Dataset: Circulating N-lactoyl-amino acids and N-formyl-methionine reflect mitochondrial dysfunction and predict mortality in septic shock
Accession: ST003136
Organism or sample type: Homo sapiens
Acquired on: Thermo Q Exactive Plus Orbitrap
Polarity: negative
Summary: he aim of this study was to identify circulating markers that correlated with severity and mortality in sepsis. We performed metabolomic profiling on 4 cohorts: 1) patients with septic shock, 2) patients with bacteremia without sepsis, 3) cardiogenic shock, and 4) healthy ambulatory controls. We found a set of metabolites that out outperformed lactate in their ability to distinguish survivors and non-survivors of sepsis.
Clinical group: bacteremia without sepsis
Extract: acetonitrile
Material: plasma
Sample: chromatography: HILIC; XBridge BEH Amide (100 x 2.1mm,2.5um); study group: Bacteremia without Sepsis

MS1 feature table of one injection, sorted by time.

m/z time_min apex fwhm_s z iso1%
234.872 9.00 8.5e4 149 - -
343.782 9.00 5.1e4 16 - -
504.012 9.00 3.5e4 63 - -
228.981 9.00 2.3e4 57 - -
88.988 9.02 3.6e5 33 - -
425.999 9.02 3.2e5 62 - -
200.987 9.02 2.3e5 114 - -
590.005 9.02 5.1e4 59 - -
344.213 9.02 4.5e4 9 - -
288.950 9.02 4.0e4 86 - -
658.068 9.02 3.6e4 42 - -
144.030 9.02 2.6e4 192 - -
293.998 9.02 2.6e4 48 - -
247.094 9.02 2.3e4 44 - -
750.972 9.02 2.3e4 16 - -
786.975 9.02 2.3e4 40 - -
143.916 9.05 1.6e5 146 - -
688.998 9.05 1.1e5 43 - -
294.994 9.05 8.9e4 48 - -
227.984 9.05 3.1e4 53 - -
462.967 9.05 2.7e4 66 - -
726.954 9.05 2.5e4 18 - -
111.009 9.07 3.7e5 42 - -
463.954 9.07 1.9e5 67 - -
508.001 9.07 1.2e5 72 - -
710.980 9.07 1.0e5 42 1 33
99.926 9.07 6.7e4 316 - -
86.001 9.07 5.8e4 48 - -
240.007 9.07 3.1e4 34 - -
808.956 9.07 2.9e4 37 - -
605.979 9.07 2.7e4 57 - -
131.010 9.07 2.6e4 91 - -
190.036 9.09 4.1e5 60 1 8
91.030 9.09 2.3e5 120 - -
465.991 9.09 9.2e4 60 1 19
103.921 9.09 4.7e4 53 - -
116.983 9.09 3.6e4 63 - -
112.937 9.09 3.6e4 42 - -
372.971 9.09 2.7e4 44 - -
209.030 9.11 6.0e4 86 - -
226.976 9.11 3.3e4 48 - -
87.926 9.11 2.5e4 37 - -
154.026 9.11 2.3e4 117 - -
88.988 9.13 3.6e5 8 - -
195.913 9.13 3.5e4 47 - -
690.001 9.13 3.1e4 37 - -
84.021 9.13 2.4e4 333 - -
344.017 9.15 1.9e5 53 - -
273.891 9.15 1.6e5 70 - -
300.005 9.15 9.9e4 54 - -
559.942 9.15 2.9e4 61 - -
291.101 9.15 2.3e4 49 - -
112.012 9.17 2.3e4 93 - -
344.024 9.19 7.9e4 52 - -
242.873 9.19 6.0e4 118 - -
343.961 9.19 4.1e4 42 - -
523.976 9.19 4.0e4 65 - -
274.891 9.19 3.8e4 58 - -
680.050 9.19 3.4e4 51 - -
313.005 9.19 2.3e4 49 - -
156.983 9.19 2.3e4 40 - -
112.041 9.21 4.8e4 160 - -
106.059 9.21 3.5e4 465 - -
177.903 9.21 2.7e4 100 - -
343.777 9.23 3.2e4 14 - -
261.073 9.23 3.0e4 42 - -
541.932 9.23 2.5e4 56 - -
477.939 9.26 4.8e4 57 - -
94.981 9.28 4.9e5 11 - -
88.988 9.28 3.4e5 46 - -
104.928 9.28 2.5e4 53 - -
240.871 9.30 1.3e5 181 - -
74.025 9.30 7.4e4 18 - -
464.957 9.30 3.0e4 60 - -
136.033 9.32 4.4e5 100 - -
461.965 9.32 1.4e5 76 - -
351.869 9.32 4.2e4 64 - -
159.030 9.32 3.0e4 56 - -
200.945 9.32 2.3e4 168 - -
543.968 9.34 6.6e4 72 - -
132.030 9.40 2.7e5 73 - -
583.913 9.40 4.6e4 80 - -
191.012 9.42 3.9e4 53 - -
237.092 9.42 2.8e4 140 - -
198.955 9.42 2.5e4 190 - -
118.999 9.45 2.8e4 81 - -
238.870 9.51 9.1e4 142 - -
94.981 9.53 5.4e5 22 - -
318.848 9.53 2.6e4 133 - -
483.947 9.55 3.2e4 66 - -
124.991 9.57 2.3e4 146 - -
467.141 9.60 2.3e4 122 - -
191.011 9.64 3.3e4 61 - -
74.025 9.72 7.1e4 35 - -
78.959 9.75 4.1e5 343 - -
73.030 9.77 5.0e5 19 - -
172.965 9.77 2.7e4 19 - -
149.009 9.79 2.4e4 115 - -
172.950 9.83 2.7e4 30 - -
139.026 9.94 2.3e4 181 - -
172.950 10.01 2.9e4 30 - -
270.943 10.16 2.5e4 139 - -
172.950 10.20 3.1e4 26 - -
73.030 10.22 5.0e5 205 - -
439.033 10.42 2.3e4 198 - -
74.025 10.48 7.9e4 56 - -
172.951 10.53 3.3e4 43 - -
172.952 10.53 2.9e4 18 - -
368.976 10.59 2.3e4 120 - -
223.020 10.66 1.9e5 380 1 8
345.015 10.68 5.3e4 191 - -
410.988 10.77 2.8e4 165 - -
172.966 10.79 3.2e4 113 - -
172.950 10.86 2.7e4 20 - -
247.990 10.88 4.6e4 150 - -
360.935 10.88 4.1e4 213 - -
340.924 10.88 3.1e4 120 - -
122.025 11.01 4.5e4 29 - -
172.951 11.03 3.3e4 31 - -
194.947 11.05 8.6e4 229 - -
305.023 11.07 9.5e4 291 - -
364.961 11.12 7.7e4 193 - -
387.027 11.12 3.6e4 201 - -
260.976 11.14 2.1e5 266 - -
282.958 11.14 1.7e5 269 - -
342.980 11.14 2.2e4 180 - -
278.932 11.18 5.7e4 211 - -
360.990 11.18 2.4e4 145 - -
178.973 11.23 5.3e5 286 - -
74.025 11.23 6.8e4 59 - -
176.936 11.23 3.4e4 228 - -
198.984 11.23 3.2e4 261 - -
334.928 11.23 2.2e4 124 - -
256.950 11.25 5.9e4 212 - -
380.935 11.25 5.0e4 187 - -
314.906 11.25 3.1e4 204 - -
91.030 11.29 1.6e5 43 - -
198.918 11.42 3.3e4 149 - -
298.932 11.51 9.8e4 259 - -
276.950 11.51 3.5e4 229 - -
276.895 11.51 2.9e4 190 - -
284.920 11.55 2.8e4 89 - -
446.964 11.58 3.0e4 160 - -
336.888 11.58 2.4e4 135 - -
216.929 11.60 1.0e5 210 - -
196.904 11.66 1.0e5 125 - -
273.883 11.66 7.0e4 117 - -
350.861 11.69 6.2e4 125 - -
196.910 11.71 3.6e4 108 - -
172.950 11.71 3.1e4 43 - -
254.914 11.71 2.7e4 143 - -
252.925 11.75 1.3e5 156 - -
174.947 11.84 4.3e5 300 - -
175.947 11.84 2.6e4 219 - -
91.030 11.90 1.4e5 25 - -
246.950 12.08 5.6e4 206 - -
172.950 12.10 3.0e4 26 - -
234.914 12.17 7.5e4 132 - -
172.965 12.17 2.8e4 33 - -
92.975 12.19 3.5e4 415 - -
74.025 12.25 7.3e4 20 - -
312.891 12.39 3.5e4 120 - -
330.902 12.47 3.3e4 117 - -
172.950 12.54 3.7e4 52 - -
191.011 12.54 2.7e4 41 - -
172.966 12.63 2.9e4 34 - -
91.030 13.27 1.3e5 37 - -
117.019 13.33 5.9e4 24 - -
172.951 13.47 4.2e4 40 - -
274.891 13.47 2.7e4 71 - -
173.958 13.55 5.9e5 249 - -
91.030 13.60 1.2e5 21 - -
255.881 13.62 5.0e4 130 - -
273.891 13.64 1.2e5 129 - -
351.869 13.77 3.9e4 64 - -
74.025 13.97 6.6e4 99 - -
172.950 14.02 4.6e4 37 - -
268.902 14.04 2.7e4 111 - -
178.844 14.04 2.2e4 20 - -
293.176 14.10 4.2e5 10 1 17
467.141 14.10 7.6e4 9 1 22
364.889 14.10 4.9e4 111 1 28
236.106 14.10 2.3e4 12 - -
74.025 14.15 6.6e4 10 - -
140.026 14.15 3.1e4 8 - -
185.155 14.17 3.8e4 5 - -
234.976 14.19 1.9e5 124 - -
265.148 14.19 1.8e5 5 - -
199.171 14.19 9.7e4 7 - -
236.971 14.19 5.5e4 96 - -
246.958 14.19 5.4e4 92 - -
213.186 14.19 2.9e4 7 - -
269.213 14.19 2.7e4 5 - -
217.003 14.19 2.5e4 10 - -
311.169 14.21 2.0e5 5 - -
227.202 14.21 1.4e5 4 - -
344.006 14.21 8.0e4 22 - -
271.228 14.21 4.5e4 5 - -
297.244 14.21 4.1e4 5 - -
318.848 14.21 2.3e4 22 - -
